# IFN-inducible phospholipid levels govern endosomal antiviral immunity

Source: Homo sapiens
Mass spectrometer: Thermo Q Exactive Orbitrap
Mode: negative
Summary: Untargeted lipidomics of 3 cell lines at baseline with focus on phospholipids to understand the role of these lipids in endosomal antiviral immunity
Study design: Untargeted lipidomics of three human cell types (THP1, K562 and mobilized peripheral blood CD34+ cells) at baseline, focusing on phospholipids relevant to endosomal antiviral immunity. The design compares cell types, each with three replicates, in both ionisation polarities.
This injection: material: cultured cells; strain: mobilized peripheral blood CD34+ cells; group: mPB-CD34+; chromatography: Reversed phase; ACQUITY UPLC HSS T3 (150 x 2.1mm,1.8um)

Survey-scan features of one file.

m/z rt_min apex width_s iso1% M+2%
281.250 9.34 1.8e6 6 20 2
242.177 9.34 7.2e4 6 - -
473.308 9.41 5.3e4 5 32 -
357.281 9.56 4.9e4 5 - -
242.177 9.58 1.0e5 5 - -
403.266 9.75 2.8e5 6 30 5
269.250 9.75 2.4e5 10 20 -
369.302 9.88 1.3e5 6 27 -
554.314 9.88 4.8e4 13 - -
538.319 9.93 5.5e4 9 33 -
760.517 9.97 4.2e4 190 - -
415.323 10.11 6.8e4 5 31 66
847.629 10.15 4.9e4 187 - -
460.332 10.18 2.0e5 7 19 -
505.335 10.18 1.0e5 7 35 -
417.324 10.22 2.1e5 6 24 -
403.308 10.22 2.1e5 6 20 -
383.318 10.22 8.3e4 8 27 -
828.660 10.29 5.3e4 19 48 -
283.265 10.34 1.4e7 7 20 2
351.253 10.34 5.2e5 7 19 -
365.268 10.34 4.8e5 6 22 -
368.243 10.34 2.9e5 7 16 -
383.191 10.34 2.6e5 7 24 -
589.520 10.34 2.4e5 4 40 -
615.541 10.34 2.2e5 7 52 -
788.548 10.34 2.2e5 172 - -
744.558 10.34 1.5e5 240 50 -
729.628 10.34 1.4e5 7 54 19
493.341 10.34 1.3e5 6 28 -
379.253 10.34 1.1e5 7 - -
522.324 10.34 9.6e4 6 - -
567.538 10.34 9.3e4 4 - -
461.335 10.34 9.0e4 6 - -
341.224 10.34 8.8e4 7 - -
329.271 10.34 8.4e4 6 - -
459.228 10.34 8.4e4 7 48 38
399.186 10.34 8.4e4 4 - -
495.305 10.34 8.0e4 6 30 26
433.256 10.34 7.9e4 7 22 -
445.212 10.34 7.2e4 7 - -
446.210 10.34 6.6e4 7 - -
201.890 10.34 6.0e4 4 - -
671.524 10.34 5.9e4 4 - -
687.581 10.34 5.7e4 6 49 -
367.227 10.34 5.3e4 4 - -
161.913 10.34 4.8e4 174 - -
515.219 10.34 4.6e4 84 - -
607.427 10.34 4.4e4 6 - -
367.245 10.34 4.3e4 376 - -
385.313 10.39 8.5e4 6 - -
309.281 10.43 5.5e4 7 - -
789.552 10.46 9.6e4 169 - -
459.329 10.48 2.2e6 7 35 6
505.335 10.48 2.4e5 8 34 -
519.350 10.48 4.5e4 8 28 -
804.616 10.50 1.1e5 190 - -
832.610 10.53 1.8e5 170 58 -
834.626 10.53 1.2e5 160 - -
790.600 10.64 1.6e5 185 48 -
712.632 10.66 5.7e4 29 - -
543.361 10.69 6.7e4 8 41 -
522.324 10.69 6.6e4 8 - -
857.522 10.73 1.2e5 6 50 -
711.629 10.73 1.2e5 29 - -
786.532 10.73 7.2e4 195 - -
694.638 10.73 7.1e4 28 - -
708.653 10.73 4.7e4 28 40 -
883.538 10.76 8.6e5 7 55 15
909.554 10.76 5.1e4 17 45 -
833.522 10.78 9.5e4 10 48 20
846.626 10.80 9.4e4 234 - -
844.610 10.80 4.2e4 175 - -
728.563 10.83 1.8e6 56 46 -
817.619 10.85 5.7e4 112 - -
859.538 10.87 1.4e5 7 54 -
796.551 10.87 8.3e4 53 52 16
397.334 10.90 2.6e5 7 28 -
297.281 10.90 4.9e4 8 - -
791.560 10.92 9.0e4 70 42 -
810.567 10.92 7.1e4 52 - -
816.615 10.94 1.1e5 115 - -
813.542 10.94 9.3e4 61 - -
830.632 10.94 5.2e4 149 - -
505.335 11.01 4.4e5 8 41 7
522.324 11.01 3.2e5 7 40 9
519.350 11.01 2.9e5 8 36 -
543.361 11.01 1.4e5 8 34 -
619.312 11.01 5.3e4 6 61 -
217.878 11.11 4.5e4 176 - -
726.548 11.15 4.4e4 171 - -
885.553 11.22 3.1e6 7 51 16
911.569 11.22 1.7e5 14 51 -
967.557 11.22 1.2e5 6 49 -
970.530 11.22 1.1e5 7 52 -
953.542 11.22 9.6e4 6 42 -
411.349 11.22 6.8e4 7 - -
755.582 11.25 7.4e4 60 - -
425.365 11.25 4.4e4 6 - -
861.553 11.27 4.2e5 11 49 15
835.538 11.27 1.2e5 11 65 19
461.334 11.29 4.9e4 15 - -
495.305 11.29 4.8e4 8 - -
747.522 11.34 2.3e5 6 49 15
754.579 11.36 1.6e5 57 - -
773.537 11.39 5.4e4 6 58 -
311.297 11.41 3.1e5 6 22 -
915.604 11.41 9.8e4 6 - -
337.312 11.41 7.3e4 6 - -
888.573 11.43 1.3e5 17 31 -
244.898 11.43 7.0e4 163 - -
340.204 11.48 2.1e5 298 12 -
587.331 11.48 6.9e4 117 - -
311.170 11.50 1.5e6 295 19 -
297.154 11.50 5.5e5 295 - -
449.314 11.50 2.7e5 106 - -
326.189 11.50 2.6e5 295 - -
463.330 11.50 1.6e5 110 - -
424.179 11.50 5.9e4 294 - -
583.354 11.50 5.7e4 114 - -
341.197 11.50 4.7e4 290 - -
764.583 11.50 4.6e4 220 - -
659.371 11.50 4.5e4 169 - -
445.355 11.50 4.2e4 154 - -
913.585 11.55 2.6e5 8 55 16
150.067 11.57 5.7e4 43 - -
871.695 11.59 2.6e5 59 55 20
515.391 11.59 8.3e4 10 52 -
849.647 11.59 4.3e4 212 - -
780.598 11.62 9.4e4 38 47 -
730.573 11.64 2.3e5 92 45 13
874.668 11.64 1.4e5 57 60 -
313.166 11.64 6.8e4 286 21 -
377.274 11.66 5.5e5 397 - -
508.351 11.66 1.1e5 194 - -
857.679 11.69 5.7e5 60 54 -
808.600 11.69 4.6e4 60 - -
586.329 11.71 1.6e5 117 - -
450.317 11.71 7.5e4 98 - -
745.487 11.71 7.0e4 18 65 -
327.181 11.71 6.2e4 295 - -
759.502 11.71 4.9e4 15 - -
863.569 11.73 2.5e5 11 48 14
699.480 11.73 1.6e5 28 58 16
792.615 11.73 1.1e5 81 - -
497.169 11.73 8.6e4 280 - -
818.631 11.76 6.0e5 71 53 18
1175.781 11.76 2.8e5 4 79 -
832.648 11.76 2.4e5 60 51 12
798.604 11.76 5.6e4 52 - -
243.900 11.78 7.9e5 105 - -
245.895 11.78 3.1e5 107 - -
835.623 11.78 1.6e5 68 49 -
700.416 11.78 1.1e5 241 - -
848.643 11.78 7.0e4 236 - -
700.531 11.78 4.3e4 161 - -
425.365 11.80 2.5e5 6 29 -
298.157 11.80 1.0e5 291 - -
1018.745 11.80 9.6e4 11 69 24
1032.761 11.80 8.4e4 11 67 26
265.149 11.80 6.2e4 293 - -
464.332 11.80 5.7e4 95 - -
809.605 11.80 4.3e4 57 58 -
505.377 11.83 5.5e5 147 35 8
569.339 11.83 8.1e4 106 - -
798.533 11.83 5.7e4 13 51 23
793.618 11.83 5.2e4 70 27 -
972.738 11.83 5.1e4 13 70 -
491.361 11.85 9.3e5 149 32 -
658.369 11.85 9.1e4 169 - -
824.549 11.87 1.1e5 17 51 -
216.881 11.87 7.0e4 119 - -
701.418 11.87 5.8e4 237 48 -
247.893 11.87 4.6e4 102 - -
325.312 11.87 4.6e4 6 - -
772.589 11.90 9.0e4 39 50 -
845.682 11.90 8.6e4 46 53 -
681.570 11.90 8.3e4 10 45 14
806.630 11.90 8.1e4 233 44 -
838.564 11.90 5.4e4 20 52 -
667.555 11.92 2.0e5 11 37 11
736.495 11.92 5.5e4 11 52 -
831.664 11.97 1.9e5 53 - -
850.564 11.97 9.8e4 18 57 -
641.379 11.97 6.0e4 172 - -
180.033 11.97 5.2e4 277 - -
844.650 11.97 4.2e4 119 - -
860.642 12.01 7.1e4 82 - -
762.510 12.04 8.0e4 15 43 -
774.532 12.08 8.0e4 21 42 -
439.381 12.11 9.9e4 7 36 -
759.502 12.11 4.4e4 13 - -
977.770 12.13 4.5e4 6 - -
742.579 12.15 4.8e4 50 - -
902.596 12.25 6.7e4 14 69 24
774.604 12.25 6.5e4 36 - -
862.657 12.25 5.4e4 70 57 -
683.426 12.27 7.9e4 226 54 24
493.359 12.27 5.6e4 154 - -
876.581 12.29 4.4e4 25 47 -
800.548 12.32 7.7e4 32 - -
339.328 12.36 1.9e5 7 26 -
788.525 12.36 6.1e4 8 66 -
805.625 12.55 1.0e5 309 - -
843.554 12.64 9.1e4 20 49 18
852.579 12.66 4.8e5 20 56 -
826.564 12.66 3.7e5 20 53 -
866.595 12.66 2.3e5 20 51 -
869.570 12.66 9.9e4 20 50 14
878.596 12.66 8.0e4 35 - -
738.511 12.69 3.5e5 11 51 -
840.580 12.69 1.6e5 20 51 -
790.540 12.69 1.5e5 14 51 15
846.529 12.69 4.7e4 10 46 -
764.526 12.71 1.2e6 13 49 13
849.504 12.71 5.5e4 13 57 -
832.514 12.71 5.0e4 11 53 -
827.523 12.71 4.7e4 11 51 -
697.441 12.71 4.3e4 247 - -
453.397 12.73 9.9e4 7 - -
163.952 12.73 5.7e4 332 - -
879.602 12.78 5.5e4 43 - -
746.517 12.83 5.2e4 13 36 -
747.569 12.87 4.3e5 20 45 12
764.557 12.87 8.1e4 17 37 -
761.585 12.90 1.9e5 20 40 20
353.344 12.90 7.9e4 7 - -
750.533 12.90 7.6e4 38 44 -
709.613 12.92 5.2e5 11 47 11
692.623 12.92 3.5e5 11 43 11
706.638 12.92 1.6e5 11 49 13
790.565 12.92 7.4e4 25 - -
730.650 12.92 5.4e4 10 47 -
682.594 12.94 7.2e4 11 - -
776.548 12.99 2.6e5 29 48 14
714.511 12.99 1.4e5 18 45 -
793.537 12.99 5.4e4 25 54 -
856.692 13.01 2.0e5 13 - -
870.707 13.01 1.5e5 13 60 -
401.132 13.01 5.5e4 322 - -
802.564 13.04 4.1e5 28 51 -
740.527 13.04 2.9e5 17 47 -
873.679 13.04 1.0e5 11 48 -
369.160 13.04 9.5e4 320 - -
819.554 13.04 7.9e4 27 47 -
816.581 13.06 1.7e5 29 53 -
667.518 13.06 6.4e4 8 34 -
842.595 13.08 1.3e5 31 52 -
845.571 13.08 5.5e4 32 55 -
160.939 13.11 4.5e4 331 - -
828.580 13.13 3.0e5 31 55 -
172.830 13.18 6.4e4 176 - -
666.607 13.22 6.7e4 11 46 -
722.516 13.25 5.5e5 14 47 14
748.532 13.25 2.8e5 17 48 -
683.597 13.25 1.1e5 13 47 12
774.547 13.29 4.8e4 31 42 -
792.558 13.39 2.2e5 29 48 -
709.613 13.48 1.7e5 13 45 14
599.503 13.48 5.9e4 7 - -
195.855 13.48 5.7e4 218 - -
367.359 13.50 2.9e5 8 28 -
880.611 13.50 1.1e5 42 58 -
692.623 13.50 1.1e5 14 52 15
168.836 13.50 8.2e4 181 - -
706.638 13.50 4.9e4 14 56 -
756.594 13.53 1.2e5 49 47 18
255.073 13.53 6.6e4 287 - -
170.833 13.55 1.2e5 187 - -
197.852 13.55 6.4e4 216 - -
766.542 13.69 1.7e6 15 48 13
834.531 13.69 9.2e4 14 51 -
851.520 13.69 8.9e4 15 47 14
848.546 13.69 7.7e4 15 50 -
868.611 13.71 8.1e4 45 61 -
854.595 13.74 1.8e5 48 53 -
378.277 13.74 1.3e5 382 - -
829.538 13.74 5.8e4 15 61 -
481.428 13.88 6.9e4 8 32 -
381.375 13.95 8.7e4 10 28 -
742.542 13.97 5.9e5 24 47 14
716.526 13.99 3.0e5 20 40 10
823.619 14.02 7.0e4 241 - -
847.586 14.04 7.2e4 31 48 -
695.550 14.04 4.8e4 7 57 -
810.531 14.04 4.6e4 25 57 -
830.595 14.06 4.1e5 32 49 -
804.579 14.09 6.0e5 29 48 14
818.596 14.09 2.7e5 32 52 -
844.611 14.11 1.8e5 34 51 18
778.564 14.11 1.2e5 31 44 46
821.569 14.11 1.1e5 28 46 14
209.067 14.13 6.1e4 334 - -
886.583 14.13 5.5e4 31 - -
598.519 14.18 6.4e4 7 - -
856.607 14.18 4.4e4 61 - -
822.616 14.25 1.1e5 244 - -
410.163 14.25 7.1e4 294 - -
792.581 14.25 4.4e4 28 49 -
269.089 14.27 6.8e4 313 - -
769.562 14.30 6.2e4 20 31 -
750.547 14.34 4.5e5 15 46 13
776.563 14.34 9.3e4 29 48 -
794.575 14.48 1.6e5 17 42 13
393.173 14.64 1.1e5 272 - -
168.989 14.64 5.2e4 325 - -
395.391 14.74 9.5e4 8 32 -
859.695 14.76 1.5e5 50 - -
874.714 14.81 4.8e4 50 - -
396.147 14.94 9.0e4 284 - -
860.700 14.94 7.8e4 48 - -
873.711 14.97 7.9e4 51 - -
168.002 15.03 7.6e4 152 - -
379.157 15.10 8.9e4 269 - -
744.558 15.12 3.6e5 19 49 13
407.189 15.15 9.7e4 279 22 -
778.578 15.17 6.6e4 15 52 -
832.611 15.24 5.3e4 17 54 -
243.954 15.29 6.2e4 11 - -
158.975 15.31 2.1e6 10 3 3
204.941 15.31 3.1e5 7 4 -
235.974 15.31 2.9e5 6 - -
202.988 15.31 2.5e5 6 - -
159.975 15.31 2.4e5 10 8 -
341.110 15.31 2.3e5 6 - -
202.940 15.31 2.2e5 7 - -
157.012 15.31 2.0e5 6 - -
276.993 15.31 2.0e5 4 - -
201.941 15.31 1.9e5 7 - -
174.002 15.31 1.7e5 6 - -
174.954 15.31 1.7e5 187 - -
198.942 15.31 1.7e5 7 - -
177.968 15.31 1.6e5 7 - -
220.961 15.31 1.6e5 14 - -
221.959 15.31 1.4e5 6 - -
188.972 15.31 1.3e5 4 - -
236.931 15.31 1.3e5 7 - -
206.943 15.31 1.3e5 7 - -
203.941 15.31 1.2e5 6 - -
194.989 15.31 1.1e5 8 - -
200.940 15.31 1.1e5 7 - -
156.981 15.31 1.1e5 10 - -
171.027 15.31 1.1e5 4 - -
291.009 15.31 7.1e4 7 - -
209.005 15.31 6.6e4 7 - -
207.943 15.31 6.6e4 248 - -
222.956 15.31 5.8e4 13 - -
370.952 15.31 5.7e4 4 - -
302.964 15.31 5.1e4 4 - -
288.949 15.31 4.9e4 4 - -
452.956 15.31 4.7e4 4 - -
234.977 15.33 5.9e5 6 - -
217.004 15.33 3.1e5 4 - -
236.972 15.33 2.4e5 4 - -
276.876 15.36 1.7e6 4 - -
788.548 15.36 7.9e5 7 49 13
200.893 15.36 6.0e5 4 - -
198.897 15.36 4.9e5 4 - -
277.875 15.36 3.5e5 4 - -
174.041 15.36 2.7e5 6 - -
786.533 15.36 2.6e5 7 48 -
158.938 15.36 2.0e5 6 - -
178.945 15.36 1.9e5 6 - -
354.853 15.36 1.7e5 4 - -
760.517 15.36 1.7e5 7 40 10
274.880 15.36 1.5e5 5 - -
352.858 15.36 1.4e5 4 - -
356.849 15.36 1.1e5 4 - -
836.548 15.36 1.1e5 7 51 27
156.943 15.36 1.1e5 4 - -
812.548 15.36 9.7e4 7 50 -
176.950 15.36 8.9e4 8 - -
201.893 15.36 8.8e4 4 - -
810.532 15.36 7.3e4 8 49 -
199.897 15.36 7.1e4 4 - -
241.145 15.36 6.6e4 7 - -
165.019 15.36 6.0e4 5 - -
316.890 15.36 5.9e4 4 - -
237.916 15.36 5.5e4 4 - -
904.491 15.36 5.2e4 6 - -
189.040 15.36 4.8e4 4 - -
774.532 15.36 4.5e4 7 50 -
158.893 15.38 2.5e5 5 - -
176.895 15.38 7.1e4 10 - -
256.866 15.38 6.5e4 7 - -
673.484 15.38 5.9e4 8 37 -
699.500 15.38 5.4e4 7 39 -
701.516 15.38 4.8e4 8 52 -
254.866 15.38 4.6e4 7 - -
253.867 15.38 4.5e4 7 - -
194.906 15.40 9.3e5 17 1 32
236.871 15.40 8.9e5 10 - -
242.873 15.40 8.8e5 10 - -
350.840 15.40 1.7e5 8 - -
195.906 15.40 1.5e5 15 8 28
318.850 15.40 1.2e5 8 - -
347.840 15.40 1.1e5 8 - -
272.884 15.40 1.0e5 11 - -
344.841 15.40 9.8e4 8 9 70
316.849 15.40 9.5e4 8 - -
